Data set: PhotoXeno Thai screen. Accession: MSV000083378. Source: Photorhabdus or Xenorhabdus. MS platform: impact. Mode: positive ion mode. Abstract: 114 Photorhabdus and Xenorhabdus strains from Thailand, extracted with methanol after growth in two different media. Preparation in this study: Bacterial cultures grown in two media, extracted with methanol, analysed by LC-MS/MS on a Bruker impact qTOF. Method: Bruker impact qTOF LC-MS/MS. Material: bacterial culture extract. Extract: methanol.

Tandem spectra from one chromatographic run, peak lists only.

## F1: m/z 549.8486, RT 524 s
strong (>30%): 102.0665 124.0796 133.0851
medium (5-30%): 99.0793 113.0582 115.0736 117.0896 134.0891 144.0771 146.0929 155.0987 157.1220 166.0902 168.1076 177.1126 188.1024 199.1247 221.1391 549.8502
weak (<5%): 190.1191 210.1171 232.1297

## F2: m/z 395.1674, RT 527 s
strong (>30%): 223.0941 309.1304 395.1674
medium (5-30%): 195.0633 224.0972 310.1337
weak (<5%): 137.0571 149.0220 267.1219 281.0981 311.1360

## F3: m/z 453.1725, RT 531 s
strong (>30%): 281.0997 453.1732
medium (5-30%): 195.0626 367.1365
weak (<5%): 129.1016 282.1033 368.1400

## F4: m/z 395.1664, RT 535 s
strong (>30%): 395.1675
medium (5-30%): 195.0626 223.0939 281.0995 309.1306
weak (<5%): 109.0244 196.0655 209.0774 224.0970 282.1032 295.1147 310.1348

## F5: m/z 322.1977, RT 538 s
strong (>30%): 95.0844 96.0796 97.0753 98.0663 102.9271 105.0700 111.0436 117.0667 127.0418 130.0852 132.9974 134.9783 137.9206 144.0800 150.9489 152.9464 168.9184 181.0953 186.1267 203.0464 311.8788 322.1999

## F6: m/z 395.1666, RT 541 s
strong (>30%): 395.1676
medium (5-30%): 195.0627 223.0942 281.0996 309.1309
weak (<5%): 109.0242 129.1022 133.0599 196.0658 224.0973 282.1009 310.1346

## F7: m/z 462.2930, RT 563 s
strong (>30%): 462.2939
medium (5-30%): 278.1730 391.2571 392.2599
weak (<5%): 154.0836 259.1772 279.1764 345.2504 346.2542 373.2466 393.2596

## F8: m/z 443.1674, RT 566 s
strong (>30%): 443.1680
medium (5-30%): 195.0628 271.0938 281.1001 357.1303
weak (<5%): 109.0247 117.0694 125.0963 154.1571 158.1159 196.0679 203.1415 210.1866 228.1983 238.1799 272.0953 282.1037 299.2331 358.1336 359.1362 412.3184 413.3200

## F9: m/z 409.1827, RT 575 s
strong (>30%): 409.1835
medium (5-30%): 195.0624 209.0782 223.0945 295.1154 323.1465
weak (<5%): 109.0255 129.1012 196.0654 210.0822 237.1098 238.1129 281.0989 282.1015 296.1171 309.1318 310.1336 324.1501

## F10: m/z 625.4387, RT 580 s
strong (>30%): 324.2145
medium (5-30%): 102.0661 124.0800 133.0854 146.0934 177.1122 325.2177
weak (<5%): 117.0900 144.0772 155.0993

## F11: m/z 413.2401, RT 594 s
strong (>30%): 155.0420 413.2408
medium (5-30%): 138.0159 396.2146
weak (<5%): 110.0210 324.2287 397.2172

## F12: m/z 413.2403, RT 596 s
strong (>30%): 155.0420 413.2404
medium (5-30%): 133.0627 138.0150 156.0458 324.2270 396.2145 397.2195
weak (<5%): 119.0849 129.1010
